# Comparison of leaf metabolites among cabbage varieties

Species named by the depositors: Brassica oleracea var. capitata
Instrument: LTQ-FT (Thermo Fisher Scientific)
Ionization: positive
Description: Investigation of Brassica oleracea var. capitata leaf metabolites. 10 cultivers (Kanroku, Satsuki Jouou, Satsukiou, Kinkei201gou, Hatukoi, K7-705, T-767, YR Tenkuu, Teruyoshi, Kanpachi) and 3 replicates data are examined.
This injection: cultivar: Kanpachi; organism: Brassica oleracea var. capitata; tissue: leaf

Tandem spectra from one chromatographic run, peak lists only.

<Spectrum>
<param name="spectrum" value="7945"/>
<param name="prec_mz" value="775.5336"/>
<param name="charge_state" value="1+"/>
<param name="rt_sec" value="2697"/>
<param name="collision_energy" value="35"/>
<masses>251.1573 305.2649 329.2652 335.3692 344.1777 351.3419 365.2285 405.2198 407.0909 478.9037 496.4600 497.1622 531.3353 591.4900 595.1979 605.2929 609.4265 611.6187 613.5757 625.6049 634.2874 637.8903 644.6540 662.5742 663.5220 667.4500 679.6098 697.4270 701.9375 703.3154 709.5434 721.2781 721.9476 739.4251 757.4494 758.5161</masses>
<heights>2 2 3 3 2 2 2 3 3 8 3 7 3 3 9 2 2 10 100 2 4 2 3 4 11 6 3 21 7 7 3 8 2 28 34 5</heights>
</Spectrum>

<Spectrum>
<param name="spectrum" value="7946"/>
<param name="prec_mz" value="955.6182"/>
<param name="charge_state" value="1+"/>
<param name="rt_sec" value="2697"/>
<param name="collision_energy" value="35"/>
<masses>306.1049 317.3293 335.3855 377.2635 535.4285 540.1933 571.8859 579.7731 614.6470 630.5905 633.6570 659.6138 661.4591 678.4838 681.5050 699.0430 714.0605 776.0121 793.6287 801.3155 808.2032 810.6769 825.4166 826.2464 830.3697 831.6614 837.7040 937.5776</masses>
<heights>31 11 5 15 13 23 23 15 39 19 37 28 10 24 44 7 58 36 16 15 100 36 30 27 25 27 19 97</heights>
</Spectrum>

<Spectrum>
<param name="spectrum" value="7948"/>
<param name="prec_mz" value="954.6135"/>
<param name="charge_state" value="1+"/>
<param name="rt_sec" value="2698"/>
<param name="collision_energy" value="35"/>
<masses>307.2321 333.1671 358.2323 409.3084 497.5264 503.2014 519.4717 521.4391 536.4355 551.2996 552.2715 557.3513 595.5706 596.3288 610.7154 612.9441 613.5547 638.4449 659.4836 660.4015 757.8351 769.2792 775.2944 789.3040 791.4704 806.3655 807.2056 824.4186 825.2613 829.3770 830.0042 836.1339 872.7031 873.4075 890.6334 936.2922</masses>
<heights>5 16 5 4 6 7 4 10 4 11 4 7 5 4 5 22 100 4 6 5 6 4 6 5 4 7 6 6 8 10 17 4 36 7 4 14</heights>
</Spectrum>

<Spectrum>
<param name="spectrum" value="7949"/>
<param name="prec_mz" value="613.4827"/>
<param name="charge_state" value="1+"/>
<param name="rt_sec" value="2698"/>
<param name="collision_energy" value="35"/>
<masses>199.2066 261.2759 299.2794 301.1754 313.3211 315.3191 327.3209 333.3439 335.3063 337.3248 349.3166 351.2098 369.3598 377.2526 383.3109 391.3724 397.3636 409.4073 461.3314 475.4005 489.4166 491.2563 501.4990 503.4457 511.3622 515.3688 517.3903 521.4066 529.3731 539.4848 543.3826 557.5815 571.4031 577.5788 585.4193 595.4478</masses>
<heights>3 4 4 3 5 4 5 5 11 9 3 3 6 3 5 4 4 3 5 6 9 3 4 18 3 4 6 42 9 24 8 9 3 6 3 100</heights>
</Spectrum>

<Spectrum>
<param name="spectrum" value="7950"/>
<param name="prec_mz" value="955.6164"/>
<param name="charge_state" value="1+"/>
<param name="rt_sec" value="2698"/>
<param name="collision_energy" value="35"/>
<masses>336.0716 346.4271 350.0868 373.2421 425.9523 455.6699 467.4908 480.2213 492.0450 537.5895 560.5418 614.2120 615.3592 631.8940 658.7396 661.0331 696.5261 699.4012 713.3806 756.6618 808.5238 810.5695 825.8851 831.1855 832.2996 842.5187 857.3610 873.9642 891.6569 893.2261 923.0474 937.2204</masses>
<heights>20 35 23 63 23 45 95 54 22 65 40 16 26 23 13 13 14 11 29 19 37 21 56 31 32 24 38 44 90 62 54 100</heights>
</Spectrum>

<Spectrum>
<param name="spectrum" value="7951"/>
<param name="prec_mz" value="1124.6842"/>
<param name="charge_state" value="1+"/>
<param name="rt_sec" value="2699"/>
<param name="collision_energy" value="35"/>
<masses>994.6182 995.5430 1038.5682 1062.6794 1065.6433 1066.6178 1095.6504 1096.6804 1105.7959 1106.6621</masses>
<heights>6 7 4 2 64 100 2 3 17 22</heights>
</Spectrum>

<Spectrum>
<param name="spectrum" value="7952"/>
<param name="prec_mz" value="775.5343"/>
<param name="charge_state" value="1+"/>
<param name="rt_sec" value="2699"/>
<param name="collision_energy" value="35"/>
<masses>351.3907 382.9360 404.9894 443.3994 463.3335 479.1638 489.8200 495.4247 497.3225 521.3565 561.3818 595.6959 611.4655 613.4345 637.4376 641.4093 645.2972 653.8804 663.4445 677.4802 679.2862 687.9371 697.3699 701.7881 721.4664 722.6851 738.4826 739.4495 740.1534 757.2455</masses>
<heights>4 2 2 3 2 5 3 3 3 2 2 4 5 100 2 3 3 2 19 6 7 2 18 6 9 2 4 14 2 45</heights>
</Spectrum>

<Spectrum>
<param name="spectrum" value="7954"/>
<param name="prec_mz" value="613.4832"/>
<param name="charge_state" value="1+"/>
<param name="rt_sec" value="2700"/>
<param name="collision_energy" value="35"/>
<masses>213.1917 241.1478 261.2690 311.3506 313.3620 327.2820 333.2834 335.1889 337.3660 341.2276 353.3615 355.2603 383.3135 401.3811 429.3982 439.3985 447.2866 461.4326 465.3932 475.5098 477.3994 489.3705 497.4949 503.3796 505.4691 515.5032 517.4601 521.4788 525.3929 529.4162 539.4879 543.4871 557.5394 571.4494 577.5175 595.4648</masses>
<heights>4 6 4 4 4 5 8 12 7 4 4 5 4 4 4 4 6 4 4 6 5 13 4 29 5 6 8 47 4 5 27 12 10 6 7 100</heights>
</Spectrum>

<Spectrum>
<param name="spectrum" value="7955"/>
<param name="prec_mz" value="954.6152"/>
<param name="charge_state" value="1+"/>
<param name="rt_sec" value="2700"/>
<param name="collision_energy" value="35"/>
<masses>313.8286 335.3225 357.2083 369.2310 431.1839 433.4156 446.9556 495.4535 496.3938 499.1343 503.3586 521.0123 535.5698 543.4407 551.0634 569.1440 595.4899 613.5297 659.2808 660.6854 677.2997 697.3268 714.2424 757.3943 791.5462 807.2684 809.5793 824.3829 825.4883 829.2490 872.2198 873.3713 875.4189 879.4802 908.2647 936.2651</masses>
<heights>8 3 5 4 6 2 3 5 3 2 8 3 3 4 5 4 12 100 8 2 2 2 6 3 3 13 11 6 6 7 2 4 3 2 3 17</heights>
</Spectrum>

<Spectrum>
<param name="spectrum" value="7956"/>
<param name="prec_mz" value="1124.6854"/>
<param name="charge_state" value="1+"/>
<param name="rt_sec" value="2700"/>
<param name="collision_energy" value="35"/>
<masses>994.6611 995.7081 1037.6565 1038.6809 1065.6813 1066.6487 1095.6689 1096.7264 1105.6749 1106.6543</masses>
<heights>7 6 2 4 92 100 3 5 23 28</heights>
</Spectrum>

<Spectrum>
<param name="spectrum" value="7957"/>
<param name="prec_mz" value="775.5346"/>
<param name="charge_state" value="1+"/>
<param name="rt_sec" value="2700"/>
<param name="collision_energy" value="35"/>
<masses>301.2210 309.3015 387.3326 405.4197 443.3443 469.4089 493.4081 497.1398 521.6215 526.4167 552.9166 582.6230 585.4203 593.4442 611.4301 613.5129 625.3928 636.9384 649.5666 655.3553 663.3743 665.2593 675.2315 677.3306 679.6106 681.4672 683.4146 696.2808 697.5680 701.8505 703.3627 721.3815 729.3818 739.5930 753.4845 757.5029</masses>
<heights>3 3 2 7 4 4 6 8 3 2 2 3 6 3 4 100 3 4 2 2 15 4 3 6 4 2 4 2 20 5 7 12 2 27 3 48</heights>
</Spectrum>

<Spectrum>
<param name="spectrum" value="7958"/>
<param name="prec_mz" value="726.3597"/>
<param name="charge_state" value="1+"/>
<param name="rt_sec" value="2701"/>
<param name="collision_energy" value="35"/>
<masses>238.2491 265.1711 320.3215 340.7413 363.3710 435.2374 458.1492 486.3749 513.9584 531.8757 548.7808 559.9116 573.0530 611.5599 613.3908 614.6287 618.4101 626.4830 627.4718 628.9073 631.0729 632.6285 645.5161 648.7604 655.6638 708.0228</masses>
<heights>3 4 21 18 11 7 9 8 16 9 22 11 3 15 55 36 12 3 100 22 4 6 10 14 40 28</heights>
</Spectrum>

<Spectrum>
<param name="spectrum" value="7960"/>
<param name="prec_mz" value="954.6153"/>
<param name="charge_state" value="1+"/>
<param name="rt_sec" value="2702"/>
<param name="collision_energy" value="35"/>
<masses>308.1503 310.2172 329.0917 335.3676 351.4188 425.2348 428.9448 503.2900 529.6525 535.6339 551.4570 561.3470 577.4802 587.2537 595.5359 613.5226 646.9651 659.4865 664.4130 675.5390 697.2018 713.4636 756.4753 757.2155 773.6716 792.5041 807.2064 808.6933 825.4103 829.1224 856.5120 872.7599 879.3850 936.2278 937.2429 938.0124</masses>
<heights>6 5 3 5 4 3 3 3 9 5 4 3 4 3 24 100 4 3 4 5 4 3 3 4 4 11 16 3 4 11 3 6 4 17 5 4</heights>
</Spectrum>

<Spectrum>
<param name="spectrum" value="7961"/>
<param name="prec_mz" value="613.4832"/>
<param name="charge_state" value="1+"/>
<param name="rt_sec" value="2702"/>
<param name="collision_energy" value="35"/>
<masses>185.2103 213.1239 241.2150 297.3630 299.3271 313.3168 329.3246 333.2432 335.2773 337.2886 351.3760 355.3132 369.3920 383.2927 395.3943 397.2527 405.2013 409.4266 419.2393 433.4282 457.5337 461.4428 475.4515 489.3685 501.5082 503.4031 517.4799 521.5578 529.4581 531.4016 539.4787 543.4553 557.5607 559.5574 577.3587 595.4782</masses>
<heights>4 4 6 4 4 5 4 4 12 8 5 5 5 4 5 4 4 5 5 4 5 5 6 9 5 24 6 41 9 5 31 10 13 7 6 100</heights>
</Spectrum>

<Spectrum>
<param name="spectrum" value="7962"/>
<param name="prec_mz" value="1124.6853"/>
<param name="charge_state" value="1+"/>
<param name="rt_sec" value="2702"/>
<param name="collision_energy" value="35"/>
<masses>863.4983 864.6106 994.7395 995.7109 1037.7856 1038.6965 1065.6667 1066.6414 1095.6375 1096.7257 1105.7041 1106.6644</masses>
<heights>3 2 5 8 3 3 82 100 3 4 18 27</heights>
</Spectrum>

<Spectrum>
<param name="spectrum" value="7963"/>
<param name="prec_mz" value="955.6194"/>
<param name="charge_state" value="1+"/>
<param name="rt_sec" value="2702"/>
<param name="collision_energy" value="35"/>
<masses>335.9499 389.1265 405.2060 406.1526 413.3520 439.2772 458.3503 468.1846 479.0018 498.4255 613.7524 614.8613 624.1198 696.5861 717.2639 734.6592 745.9510 758.0654 775.2349 790.2157 791.5076 808.6323 809.2562 825.5588 826.5055 827.8890 830.5424 831.5750 834.7841 869.7001 873.6761 875.6027 886.4618 911.3500 927.3631 937.2764</masses>
<heights>33 9 36 6 15 32 33 5 10 6 36 10 30 10 4 23 17 42 4 30 17 28 57 6 65 37 11 7 8 27 100 15 31 27 13 74</heights>
</Spectrum>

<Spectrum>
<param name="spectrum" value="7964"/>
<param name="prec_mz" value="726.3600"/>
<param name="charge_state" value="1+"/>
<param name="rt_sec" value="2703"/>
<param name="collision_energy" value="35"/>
<masses>244.7897 277.2559 285.1653 307.8470 334.1795 338.3330 421.3653 467.2706 484.3946 512.2324 558.6500 561.2898 584.9376 594.7379 595.6432 597.5755 609.5711 613.4026 614.3456 627.5459 631.4037 639.3372 640.4074 647.2081 654.2702 678.3148 681.9431 699.2715 708.0904 708.9545 709.7197</masses>
<heights>16 6 3 12 4 4 22 9 26 23 6 23 18 4 10 11 6 100 40 99 6 17 5 7 5 7 14 6 29 4 8</heights>
</Spectrum>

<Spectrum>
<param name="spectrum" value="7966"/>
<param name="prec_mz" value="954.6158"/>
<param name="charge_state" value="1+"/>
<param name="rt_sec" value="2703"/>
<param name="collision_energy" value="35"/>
<masses>324.1486 333.2115 335.3712 337.2215 339.1397 351.2336 377.1702 383.2685 421.1849 431.3738 459.8251 486.2639 497.0867 498.6669 521.6727 527.8365 539.5224 571.5668 595.4579 611.8910 613.3193 659.6695 660.7496 671.1876 675.3266 697.1809 713.1523 757.3885 773.9634 775.4339 807.1874 824.4841 825.2673 842.8563 872.8066 936.2496</masses>
<heights>2 4 6 4 3 3 2 5 2 3 3 4 3 3 7 2 3 3 16 2 100 4 3 2 5 2 10 13 9 3 7 4 4 2 11 16</heights>
</Spectrum>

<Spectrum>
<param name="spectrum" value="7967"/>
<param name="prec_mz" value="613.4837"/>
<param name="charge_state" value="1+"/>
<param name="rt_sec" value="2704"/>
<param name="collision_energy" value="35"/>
<masses>213.2584 241.3023 259.2769 309.2268 315.3379 329.3286 333.3812 335.3768 337.3769 353.1979 363.3962 369.3882 383.3816 391.3182 397.3956 433.2712 447.4559 473.2864 475.4303 489.4296 491.3301 501.2886 503.4604 505.3605 511.4272 515.3602 517.5475 521.4833 529.4985 531.4250 539.4736 543.4673 557.5037 559.6559 577.5660 595.4869</masses>
<heights>4 4 4 4 4 4 8 7 10 4 4 5 4 4 4 7 5 4 10 10 5 5 24 4 6 6 5 43 6 4 26 9 11 8 8 100</heights>
</Spectrum>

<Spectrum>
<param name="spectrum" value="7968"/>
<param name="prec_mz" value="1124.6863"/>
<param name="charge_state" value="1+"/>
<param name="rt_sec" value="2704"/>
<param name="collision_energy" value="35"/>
<masses>863.5767 994.6362 995.7206 1037.6772 1038.7164 1065.6899 1066.6509 1095.6744 1096.6750 1105.7095 1106.6835</masses>
<heights>3 7 7 4 4 100 85 3 4 24 23</heights>
</Spectrum>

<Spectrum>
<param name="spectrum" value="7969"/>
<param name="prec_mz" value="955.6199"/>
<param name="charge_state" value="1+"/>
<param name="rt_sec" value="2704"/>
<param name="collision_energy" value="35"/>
<masses>307.9850 309.2140 335.3186 369.2530 479.0087 480.2358 522.4197 529.9651 552.3521 582.2991 600.5562 613.6678 614.3500 620.5703 632.5355 660.1094 669.5983 673.3482 676.1379 686.5978 776.6048 792.9442 808.0953 825.3008 826.4172 873.9846 891.3192 896.5558 912.4006 936.8550 937.4816</masses>
<heights>54 8 35 36 26 9 83 30 60 21 36 76 40 16 14 54 23 21 16 6 29 22 100 37 27 65 61 52 57 18 18</heights>
</Spectrum>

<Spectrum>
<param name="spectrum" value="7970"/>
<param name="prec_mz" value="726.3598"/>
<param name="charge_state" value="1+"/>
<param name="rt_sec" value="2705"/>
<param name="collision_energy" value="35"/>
<masses>273.1750 273.8463 287.9818 305.9935 313.0958 363.2955 375.3849 398.8380 416.8445 443.0410 447.4503 469.5140 511.5917 516.4860 527.5009 569.5815 585.5724 586.4564 595.6497 596.3875 604.4131 612.3911 613.3717 614.5514 622.0632 625.3895 626.3137 627.4041 631.5958 640.3864 667.6125 676.4306 680.3808 689.2176 707.5223 708.6478</masses>
<heights>8 3 5 4 5 4 6 5 3 2 18 6 4 4 4 3 14 2 15 14 3 5 100 8 5 4 17 57 15 12 6 2 11 5 7 9</heights>
</Spectrum>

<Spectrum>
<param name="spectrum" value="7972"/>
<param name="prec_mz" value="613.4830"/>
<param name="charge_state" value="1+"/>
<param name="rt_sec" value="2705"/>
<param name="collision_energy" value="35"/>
<masses>241.2107 261.3250 279.2591 313.2640 317.2962 325.3226 333.2853 335.3242 337.3021 343.3969 347.4122 355.2409 369.4066 383.3077 419.3675 423.4531 429.2695 437.3978 447.3375 451.3561 475.4487 477.5272 489.4640 491.3296 503.5093 515.4736 517.2491 521.4138 529.3398 531.3120 539.4543 543.4210 557.4081 567.4428 577.5664 595.5425</masses>
<heights>4 4 4 4 4 4 5 6 11 4 4 6 4 6 4 5 4 4 5 4 5 4 13 4 24 6 5 43 6 4 27 4 5 4 10 100</heights>
</Spectrum>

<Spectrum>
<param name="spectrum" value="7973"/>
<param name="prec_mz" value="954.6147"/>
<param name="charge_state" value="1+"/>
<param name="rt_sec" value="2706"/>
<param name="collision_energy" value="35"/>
<masses>317.0253 333.2225 335.2110 407.2109 444.4316 451.4005 473.3364 517.3133 521.7515 535.6371 539.4324 543.3765 551.4796 595.3721 597.9449 610.3871 613.3936 614.0858 629.5789 659.1544 661.0331 676.4111 697.3682 722.6354 757.3483 773.9366 792.1867 807.3101 824.5226 825.1955 831.3485 833.7852 842.2478 873.1691 935.9171 936.6082</masses>
<heights>3 7 5 5 3 4 3 4 3 2 6 4 14 28 5 2 100 3 4 14 4 3 4 4 10 3 2 17 7 15 4 4 6 3 24 7</heights>
</Spectrum>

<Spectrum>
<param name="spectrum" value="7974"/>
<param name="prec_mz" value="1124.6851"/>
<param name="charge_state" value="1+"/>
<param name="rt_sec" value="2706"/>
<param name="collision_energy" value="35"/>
<masses>863.4875 994.5897 995.6038 1037.6858 1038.7571 1065.6348 1066.6545 1095.6084 1096.5964 1105.6628 1106.6357</masses>
<heights>2 6 7 4 3 100 80 3 3 22 22</heights>
</Spectrum>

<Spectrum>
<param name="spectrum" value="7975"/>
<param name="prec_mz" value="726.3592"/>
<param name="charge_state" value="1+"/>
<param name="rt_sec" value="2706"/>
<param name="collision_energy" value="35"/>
<masses>258.0168 303.8508 326.1661 326.9593 339.2476 341.1418 341.9085 350.2885 389.4815 455.2312 460.4626 462.4586 463.4966 469.4820 474.4302 497.4517 512.5875 529.2309 554.6270 560.3779 563.8547 566.3563 585.6572 596.4354 609.2107 612.8265 613.5558 627.3490 628.4668 629.4205 632.6530 649.1509 675.4725 680.4489 707.5617 708.4692</masses>
<heights>14 7 8 18 6 15 11 10 7 26 11 5 14 5 5 17 10 12 11 5 15 10 7 21 18 37 31 100 20 5 19 10 5 50 25 54</heights>
</Spectrum>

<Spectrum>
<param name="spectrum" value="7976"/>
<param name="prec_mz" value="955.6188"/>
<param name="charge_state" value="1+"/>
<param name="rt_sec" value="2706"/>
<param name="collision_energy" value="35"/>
<masses>309.1953 349.2548 363.3670 369.3331 383.1600 444.3066 501.5679 540.4952 578.4478 605.2591 614.4528 631.8146 642.2281 643.5311 660.2745 661.3470 678.1141 680.5218 750.1279 783.8126 792.8934 810.2692 819.5475 831.4651 843.4651 865.4422 873.8986 880.7260 891.0303 908.5311 911.1970 919.1443 924.1223 937.0994 937.7251</masses>
<heights>20 36 6 12 34 23 31 6 100 11 85 14 38 7 67 33 7 58 37 62 85 26 9 14 50 10 78 28 42 13 27 22 20 99 49</heights>
</Spectrum>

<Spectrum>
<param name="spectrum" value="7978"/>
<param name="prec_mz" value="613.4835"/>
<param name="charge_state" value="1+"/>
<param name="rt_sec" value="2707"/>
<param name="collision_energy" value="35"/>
<masses>187.1305 241.2697 259.3066 279.1850 323.2518 333.3241 335.2469 337.3958 341.4173 355.3733 369.3955 379.3574 381.2014 383.3719 397.3745 429.4073 435.3729 457.3431 475.4201 489.4176 491.4023 501.4415 503.4754 511.5894 515.3557 517.5196 521.5166 525.4821 529.4711 539.4620 543.4333 557.4103 559.3672 571.4186 577.4774 595.4099</masses>
<heights>3 6 5 5 4 7 10 11 4 4 5 3 4 6 5 4 3 4 6 9 4 4 21 4 5 6 48 4 8 26 7 9 5 3 11 100</heights>
</Spectrum>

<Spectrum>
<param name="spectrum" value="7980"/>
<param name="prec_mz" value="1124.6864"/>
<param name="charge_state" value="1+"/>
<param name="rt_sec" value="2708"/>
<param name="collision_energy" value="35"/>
<masses>863.5688 994.6608 995.7520 1037.6458 1038.6394 1065.6670 1066.6320 1095.6748 1096.7188 1105.6921 1106.6487</masses>
<heights>3 7 6 4 3 92 100 3 4 23 25</heights>
</Spectrum>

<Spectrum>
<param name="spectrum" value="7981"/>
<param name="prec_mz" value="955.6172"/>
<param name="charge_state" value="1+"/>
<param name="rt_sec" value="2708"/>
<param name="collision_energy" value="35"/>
<masses>392.9824 397.0617 444.5322 480.4866 497.0651 547.4650 559.5255 560.4937 572.1119 576.6168 579.8061 595.5864 596.2961 613.1531 614.5052 637.2782 661.2416 696.3518 697.4349 698.1854 699.4564 713.1387 733.9260 742.9150 775.1249 792.1964 792.9673 795.5995 815.2452 830.2461 833.5163 843.0603 874.0151 937.4011 941.0140</masses>
<heights>28 18 9 23 23 18 24 8 6 17 17 8 11 17 100 15 15 63 7 15 6 31 9 58 10 10 24 6 26 16 14 18 83 72 9</heights>
</Spectrum>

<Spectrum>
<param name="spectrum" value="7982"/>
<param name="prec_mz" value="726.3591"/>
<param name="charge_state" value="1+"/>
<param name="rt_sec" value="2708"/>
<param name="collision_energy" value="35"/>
<masses>301.2924 337.3860 369.1450 455.4291 516.4919 568.4266 573.6158 583.7838 595.3116 596.5269 607.9260 608.9503 609.7012 613.3489 614.4803 624.0212 627.2749 628.7610 645.4490 655.5820 659.3270 707.6652</masses>
<heights>22 6 5 14 6 5 9 6 13 8 27 18 8 100 6 5 37 21 7 12 7 13</heights>
</Spectrum>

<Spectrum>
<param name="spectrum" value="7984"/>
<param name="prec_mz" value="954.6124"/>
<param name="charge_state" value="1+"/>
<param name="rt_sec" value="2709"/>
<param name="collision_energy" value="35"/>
<masses>313.2645 333.2317 334.2468 335.1640 336.3748 339.2941 411.3241 415.6624 447.4309 479.1372 505.5141 521.4932 595.5937 606.2656 613.4405 637.5069 655.6074 659.3992 660.6188 675.6876 690.5667 697.4308 714.3099 774.5320 807.4935 809.4865 824.3436 825.3484 829.4180 839.2582 861.4718 873.2548 912.1147 935.6771 936.3796 937.9990</masses>
<heights>15 10 9 20 7 10 7 7 10 6 7 8 17 14 100 8 17 28 8 10 9 36 9 7 33 11 28 15 8 9 11 12 11 35 30 14</heights>
</Spectrum>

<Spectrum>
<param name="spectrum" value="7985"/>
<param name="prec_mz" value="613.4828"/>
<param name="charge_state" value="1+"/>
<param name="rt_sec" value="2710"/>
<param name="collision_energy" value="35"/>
<masses>199.2181 213.2364 227.2377 259.2245 313.2901 315.2784 317.3706 323.2986 327.3611 333.1962 335.2159 337.4185 351.2380 369.3734 377.4424 381.3174 397.3575 429.4272 475.4680 477.2741 489.2722 491.4200 501.3787 503.3994 511.4836 515.4092 517.4518 521.5223 525.4601 529.4709 539.3832 543.5118 557.4557 559.3503 577.4889 595.5168</masses>
<heights>4 4 4 4 5 4 4 5 5 5 8 15 5 4 4 4 5 5 5 6 10 5 4 20 4 9 8 51 5 12 34 7 11 4 6 100</heights>
</Spectrum>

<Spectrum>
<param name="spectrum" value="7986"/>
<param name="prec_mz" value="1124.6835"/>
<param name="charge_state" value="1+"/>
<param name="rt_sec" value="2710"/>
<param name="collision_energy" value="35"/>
<masses>863.4208 864.4446 994.6101 995.6248 1037.5564 1038.6375 1065.6823 1066.6301 1095.6218 1096.6521 1105.6697 1106.6237</masses>
<heights>2 2 7 7 3 5 100 95 4 3 23 23</heights>
</Spectrum>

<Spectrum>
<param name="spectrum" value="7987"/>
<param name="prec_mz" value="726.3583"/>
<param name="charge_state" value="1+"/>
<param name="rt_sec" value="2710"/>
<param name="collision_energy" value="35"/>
<masses>229.2525 274.2244 327.1388 331.2693 371.2448 372.3505 397.3489 421.0947 448.2520 452.5141 471.4979 514.2841 515.1526 527.6794 540.6121 545.4185 565.7177 584.2550 595.1434 613.1598 613.8004 614.5151 627.4065 628.4019 631.8436 640.9714 645.6594 683.1487 694.3337 697.3469 701.3032 702.6208 706.7440 707.4076 708.4207 709.5874</masses>
<heights>17 22 9 32 11 9 6 10 43 10 15 6 6 10 14 9 3 40 31 100 39 73 85 13 62 15 11 9 22 4 17 20 60 11 16 7</heights>
</Spectrum>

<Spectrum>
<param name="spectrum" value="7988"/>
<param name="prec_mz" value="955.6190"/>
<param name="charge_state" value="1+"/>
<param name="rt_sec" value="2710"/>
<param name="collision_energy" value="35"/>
<masses>329.2029 418.9486 422.0404 428.4445 479.1565 486.8553 553.4787 554.1933 595.3050 596.6457 613.6166 614.6434 638.5406 645.4409 660.4961 677.3060 688.7933 697.4093 700.6449 739.4188 743.1100 790.6026 793.3687 808.3717 813.4203 826.4714 830.2795 831.6722 833.4335 839.4257 843.3158 874.5693 909.3029 921.6702 926.8748 937.2022</masses>
<heights>12 16 8 42 27 14 8 27 19 17 25 8 18 11 57 24 11 16 10 25 21 30 28 41 15 16 22 21 16 30 13 9 22 17 13 100</heights>
</Spectrum>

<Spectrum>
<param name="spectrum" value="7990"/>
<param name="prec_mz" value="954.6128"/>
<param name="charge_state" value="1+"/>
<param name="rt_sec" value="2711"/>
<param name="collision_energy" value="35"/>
<masses>308.3066 335.3871 341.4027 461.3697 475.3779 485.8940 497.0069 515.2231 521.5062 529.2826 595.5809 613.4254 624.4590 625.3038 659.1826 660.0541 703.6766 725.6720 766.7150 774.2188 790.2649 791.7236 799.6343 807.3770 809.5789 824.0118 825.2643 842.2180 864.6581 872.9062 873.5963 878.9589 909.9799 935.6799 936.4648 937.8754</masses>
<heights>7 5 5 7 5 9 5 4 4 3 5 100 5 4 7 4 7 8 6 5 5 6 4 6 6 4 4 7 3 3 5 3 5 8 24 7</heights>
</Spectrum>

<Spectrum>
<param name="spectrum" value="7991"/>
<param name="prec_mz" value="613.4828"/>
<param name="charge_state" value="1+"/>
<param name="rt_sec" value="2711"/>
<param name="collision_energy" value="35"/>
<masses>213.2585 227.2549 299.3644 317.3792 333.2183 335.3200 337.4009 339.3835 341.3879 355.2759 365.3270 369.2087 371.3885 373.3561 383.4020 395.1860 397.4624 405.4253 445.2957 451.4816 471.4168 475.2617 489.3790 503.3528 515.3227 517.4782 521.5306 525.5197 529.4482 539.4907 543.3839 557.4800 559.4354 571.4218 577.4394 595.4100</masses>
<heights>5 5 4 6 6 13 14 4 5 5 5 4 4 4 5 5 4 4 4 5 4 6 15 23 4 6 56 6 11 31 7 5 5 4 6 100</heights>
</Spectrum>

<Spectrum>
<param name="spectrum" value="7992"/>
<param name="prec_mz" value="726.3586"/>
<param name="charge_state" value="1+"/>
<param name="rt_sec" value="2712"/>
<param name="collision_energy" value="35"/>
<masses>275.0923 307.7595 314.1735 315.1282 329.3084 335.3511 338.3011 352.3195 357.2778 413.3131 425.2452 426.0424 430.7656 441.3625 445.2574 466.5648 491.5131 513.9749 519.3010 536.5596 540.0959 566.7487 585.4188 596.5355 609.4172 612.5176 613.5345 614.4015 627.5859 628.5257 631.4047 646.8677 656.4797 672.2945 680.3917 690.6772</masses>
<heights>8 4 4 31 7 5 8 13 7 4 3 4 13 16 6 14 11 5 24 7 6 11 7 20 4 71 100 4 57 11 17 30 14 6 7 7</heights>
</Spectrum>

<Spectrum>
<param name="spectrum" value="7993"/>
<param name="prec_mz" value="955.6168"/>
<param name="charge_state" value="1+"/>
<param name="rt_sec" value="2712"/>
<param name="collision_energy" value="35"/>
<masses>334.2362 401.0905 443.3080 464.4397 467.8276 471.1425 479.4432 492.3874 497.3065 519.5852 551.2947 563.5936 610.3806 614.1305 629.6887 630.4847 647.6641 676.5409 687.3130 692.4735 787.2497 794.3386 807.3587 808.3301 819.5165 825.5074 826.6290 829.8859 832.4099 835.1337 841.1431 873.9061 874.5536 880.2330 896.8464 937.4434</masses>
<heights>16 10 23 9 18 8 12 23 15 25 35 27 27 16 27 27 9 10 18 17 19 9 100 85 63 20 25 35 28 43 13 93 15 32 15 48</heights>
</Spectrum>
